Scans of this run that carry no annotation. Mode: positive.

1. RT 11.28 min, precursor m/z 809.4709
Ion m/z;int
125.001;56
180.102;280
184.073;1000
185.073;47
297.125;39
303.168;252
304.167;39
461.197;32
462.209;44
501.314;51
666.394;44
791.472;38

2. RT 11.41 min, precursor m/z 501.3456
Ion m/z;int
159.038;44
193.075;44
209.076;60
237.117;45
347.144;65
419.346;65
483.344;1000
484.347;188
485.342;45
499.363;52

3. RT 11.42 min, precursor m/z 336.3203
Ion m/z;int
95.082;172
98.058;361
109.101;308
123.078;168
126.091;265
133.099;207
140.106;292
152.106;158
154.121;275
168.137;204
182.153;189
210.189;226
212.237;161
280.264;1000

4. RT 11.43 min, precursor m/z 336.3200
Ion m/z;int
95.081;294
98.058;424
109.100;181
112.073;221
123.080;184
126.090;211
135.116;161
140.106;402
154.122;650
168.138;321
182.154;311
212.235;502
238.217;155
280.262;1000

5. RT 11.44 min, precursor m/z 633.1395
Ion m/z;int
223.066;637
225.047;314
225.069;330
227.039;226
281.052;207
287.007;435
299.060;741
301.059;447
355.067;704
356.070;538
357.066;1000
358.059;262
361.029;314
630.474;212

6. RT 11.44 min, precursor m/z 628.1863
Ion m/z;int
167.054;122
223.063;714
224.064;172
225.041;396
266.997;130
281.051;140
285.009;519
299.061;599
300.061;135
355.068;1000
356.068;392
357.065;198
359.029;346
371.099;151

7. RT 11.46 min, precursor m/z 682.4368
Ion m/z;int
109.099;494
138.053;342
187.147;281
189.163;813
201.163;412
203.179;1000
213.162;247
215.178;357
217.194;269
405.351;858
423.360;306
527.385;565
528.387;252
538.520;248

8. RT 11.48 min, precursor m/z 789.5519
Ion m/z;int
184.073;24
339.265;5
357.277;10
358.281;19
359.287;7
397.270;43
398.278;7
415.281;59
416.278;9
789.562;1000

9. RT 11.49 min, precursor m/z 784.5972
Ion m/z;int
184.073;290
185.079;33
339.270;81
340.275;44
357.278;1000
358.282;274
359.287;45

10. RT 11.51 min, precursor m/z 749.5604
Ion m/z;int
149.133;92
195.135;76
206.136;69
215.176;109
221.155;75
229.193;77
247.173;113
275.204;239
339.268;196
357.279;1000
358.279;296
359.283;159
575.499;118
590.422;76

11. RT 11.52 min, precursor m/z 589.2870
Ion m/z;int
273.157;36
288.150;70
289.150;46
299.139;145
300.143;41
301.154;1000
302.158;140
303.156;30
558.013;40

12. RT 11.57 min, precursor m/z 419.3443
Ion m/z;int
109.061;43
121.063;78
137.058;461
138.064;98
139.069;39
150.065;210
151.075;73
159.077;58
163.073;175
175.074;169
177.090;1000
178.094;138
191.106;88
295.297;69

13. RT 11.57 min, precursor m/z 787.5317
Ion m/z;int
121.100;55
125.059;56
184.072;1000
185.076;134
201.049;57
285.187;60
339.262;99
357.277;213
358.285;87
378.303;72
397.273;71
413.265;112
486.277;86
646.478;67

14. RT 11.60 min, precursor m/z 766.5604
Ion m/z;int
135.119;87
184.076;71
189.159;57
211.144;50
221.157;46
247.164;62
275.199;56
337.252;60
339.258;78
355.263;153
357.278;1000
358.283;240
359.285;56
374.275;47

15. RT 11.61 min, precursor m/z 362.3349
Ion m/z;int
93.067;343
95.085;1000
98.058;313
107.087;322
109.099;627
121.102;356
123.081;561
138.092;327
152.105;439
154.124;341
182.153;436
222.191;363
289.250;429
306.278;589

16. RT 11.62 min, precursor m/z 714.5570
Ion m/z;int
105.069;125
123.044;98
135.115;144
147.114;115
158.078;146
195.008;91
201.163;241
215.178;134
304.190;97
339.267;434
357.282;281
414.301;1000
415.300;273
601.511;115

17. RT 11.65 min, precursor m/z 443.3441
Ion m/z;int
109.100;189
119.082;66
137.096;68
149.094;137
165.090;1000
166.095;197
175.146;68
176.086;68
177.091;64
191.105;145
205.121;236
213.168;68
225.225;64
280.129;56

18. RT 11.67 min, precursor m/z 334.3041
Ion m/z;int
98.058;1000
110.093;518
111.102;256
124.076;741
126.089;351
133.104;433
136.075;281
151.061;244
152.105;643
165.114;451
182.156;402
204.111;369
264.251;271
280.297;436

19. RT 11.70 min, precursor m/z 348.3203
Ion m/z;int
86.096;824
95.081;280
112.052;306
112.075;1000
121.097;267
122.096;300
124.109;388
125.115;316
138.085;495
140.109;450
168.133;388
194.152;349
236.203;375
279.262;277

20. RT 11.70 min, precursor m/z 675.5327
Ion m/z;int
184.021;33
184.072;1000
185.077;73
195.006;71
306.279;198
307.282;101
312.289;30
331.210;32
538.527;114
548.339;33
640.353;33
657.521;39
673.496;35

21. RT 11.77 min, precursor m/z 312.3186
Ion m/z;int
84.089;502
88.075;429
91.058;399
95.083;561
97.099;620
102.090;1000
109.098;680
185.094;492
242.251;458

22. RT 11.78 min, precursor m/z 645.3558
Ion m/z;int
264.271;37
282.279;1000
283.285;115
286.024;148
309.265;31
318.003;32
318.051;127
320.050;42
346.088;71
355.261;47
364.097;80
407.131;40

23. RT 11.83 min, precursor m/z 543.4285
Ion m/z;int
137.093;107
149.096;85
151.074;65
153.095;45
165.090;1000
166.094;113
246.115;52
311.294;144
358.336;39
386.381;39
418.373;106
540.527;101
541.535;83

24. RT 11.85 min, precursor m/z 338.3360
Ion m/z;int
95.086;76
97.098;62
109.098;76
128.104;62
135.116;173
164.150;49
208.162;51
282.280;1000
283.279;147
326.911;55

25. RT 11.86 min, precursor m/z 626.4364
Ion m/z;int
477.997;36
478.994;70
540.005;33
541.007;114
542.008;37
559.016;47
608.428;74
622.031;41
623.031;1000
624.032;320
626.439;39

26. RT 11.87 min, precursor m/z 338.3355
Ion m/z;int
85.102;108
97.102;173
100.074;183
107.084;116
111.079;158
114.090;156
121.101;198
135.118;239
149.133;164
161.133;108
200.199;92
282.279;814
283.280;154
338.339;1000

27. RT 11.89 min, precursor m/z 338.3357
Ion m/z;int
93.068;558
95.086;664
97.100;773
100.073;498
107.084;691
109.099;538
111.115;538
114.091;564
121.100;977
125.095;841
135.116;1000
149.133;841
163.147;472
296.329;481

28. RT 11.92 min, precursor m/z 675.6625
Ion m/z;int
109.098;73
123.113;63
128.106;65
135.117;147
139.107;89
142.122;77
156.139;67
184.072;1000
185.080;82
303.307;156
321.313;203
322.321;63
338.341;992
339.343;208

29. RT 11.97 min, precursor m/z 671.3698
Ion m/z;int
184.075;137
286.025;271
288.021;49
308.293;1000
309.297;238
310.299;35
318.052;182
320.046;50
346.084;80
347.094;52
348.083;41
364.093;111
390.110;34

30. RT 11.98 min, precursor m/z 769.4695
Ion m/z;int
107.083;128
165.089;108
184.074;617
255.206;124
313.270;141
339.268;113
342.282;157
491.259;1000
519.298;415
665.560;144
694.555;229
712.588;867
713.596;194
754.586;163

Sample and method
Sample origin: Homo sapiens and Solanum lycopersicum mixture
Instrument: maXis
Preparation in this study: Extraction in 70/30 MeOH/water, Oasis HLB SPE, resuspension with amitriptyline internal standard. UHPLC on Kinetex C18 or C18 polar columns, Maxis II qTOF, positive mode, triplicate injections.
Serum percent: 25
Material: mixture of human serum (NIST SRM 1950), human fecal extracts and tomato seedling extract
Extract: 70/30 methanol/water, SPE Oasis HLB
Study: Gradient benchmark dataset for ordination methods (q-TOF data only)
MassIVE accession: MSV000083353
